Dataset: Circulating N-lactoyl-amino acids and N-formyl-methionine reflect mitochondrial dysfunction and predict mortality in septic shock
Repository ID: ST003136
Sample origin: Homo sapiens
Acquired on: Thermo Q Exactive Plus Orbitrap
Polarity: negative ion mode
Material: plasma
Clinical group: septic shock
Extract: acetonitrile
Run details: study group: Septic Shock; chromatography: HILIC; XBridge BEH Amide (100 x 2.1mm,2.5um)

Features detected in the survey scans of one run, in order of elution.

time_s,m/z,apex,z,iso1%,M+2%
246,291.996,2.6e5,-,-,-
246,257.035,2.4e5,-,-,-
246,235.045,2.2e5,-,-,-
246,541.266,2.1e5,-,-,-
246,273.986,2.1e5,-,-,-
246,370.999,2.0e5,-,-,-
246,72.009,2.0e5,-,-,-
246,276.077,1.5e5,-,-,-
247,360.077,6.6e5,-,-,-
247,222.030,5.0e5,-,-,-
247,356.070,4.8e5,-,-,-
247,425.147,4.6e5,-,-,-
247,196.047,3.3e5,-,-,-
247,367.151,3.1e5,-,-,-
247,263.092,2.8e5,-,-,-
247,783.810,2.6e5,-,-,-
247,390.144,2.6e5,-,-,-
247,298.989,2.3e5,-,-,-
247,359.081,2.2e5,-,-,-
247,265.036,2.2e5,-,-,-
247,148.991,2.1e5,-,-,-
247,115.921,2.0e5,-,-,-
247,428.157,2.0e5,-,-,-
247,361.223,1.8e5,-,-,-
247,106.041,1.1e5,-,-,-
247,243.968,1.1e5,-,-,-
247,238.055,1.0e5,-,-,-
248,115.020,8.9e5,-,-,-
248,723.882,8.8e5,1,20,-
248,781.813,7.7e5,-,-,-
248,88.568,7.4e5,-,-,-
248,89.484,7.3e5,-,-,-
248,206.067,7.2e5,-,-,-
248,256.103,6.5e5,-,-,-
248,227.032,4.5e5,-,-,-
248,185.076,4.5e5,-,-,-
248,74.024,4.5e5,-,-,-
248,848.990,4.0e5,-,-,-
248,146.061,3.9e5,-,-,-
248,165.069,3.9e5,-,-,-
248,93.039,3.7e5,-,-,-
248,746.907,3.6e5,1,39,47
248,246.075,3.4e5,-,-,-
248,118.031,3.3e5,-,-,-
248,79.990,3.1e5,-,-,-
248,293.034,3.1e5,-,-,-
248,92.518,3.0e5,-,-,-
248,276.085,2.9e5,-,-,-
248,91.555,2.8e5,-,-,-
248,144.045,2.8e5,-,-,-
248,773.943,2.8e5,-,-,-
248,176.002,2.5e5,-,-,-
248,224.027,2.4e5,-,-,-
248,344.135,2.3e5,-,-,-
248,80.212,1.6e5,-,-,-
248,269.055,1.6e5,-,-,-
248,220.022,1.3e5,-,-,-
248,160.040,1.2e5,-,-,-
249,126.905,7.7e5,-,-,-
249,891.996,2.7e5,-,-,-
249,114.024,1.8e5,-,-,-
249,125.001,1.0e5,-,-,-
249,218.033,9.5e4,-,-,-
250,203.072,4.4e5,-,-,-
250,106.050,4.1e5,-,-,-
250,215.054,3.1e5,-,-,-
250,185.043,3.0e5,-,-,-
250,741.870,2.4e5,-,-,-
250,627.375,2.3e5,-,-,-
250,92.044,2.1e5,-,-,-
250,217.012,1.1e5,-,-,-
251,174.037,4.1e5,-,-,-
251,221.006,3.6e5,-,-,-
251,331.033,2.3e5,-,-,-
251,202.042,1.3e5,-,-,-
251,72.009,1.2e5,-,-,-
251,122.025,9.2e4,-,-,-
252,88.998,1.0e5,-,-,-
252,279.233,6.3e4,-,-,-
254,99.009,2.2e5,-,-,-
254,102.064,6.6e4,-,-,-
255,965.894,6.0e5,-,-,-
255,131.084,2.8e5,-,-,-
255,116.072,2.5e5,-,-,-
255,212.090,2.0e5,-,-,-
255,174.017,1.7e5,-,-,-
255,190.072,1.7e5,-,-,-
255,983.932,1.6e5,-,-,-
255,74.033,8.0e4,-,-,-
255,997.861,8.0e4,-,-,-
255,229.144,7.7e4,-,-,-
255,935.933,7.0e4,-,-,-
256,223.098,8.9e5,1,13,-
256,940.926,4.8e5,1,30,-
256,158.082,1.9e5,-,-,-
256,161.082,1.6e5,-,-,-
256,179.108,1.5e5,-,-,-
256,186.077,8.6e4,-,-,-
256,259.155,7.7e4,-,-,-
256,118.041,7.1e4,-,-,-
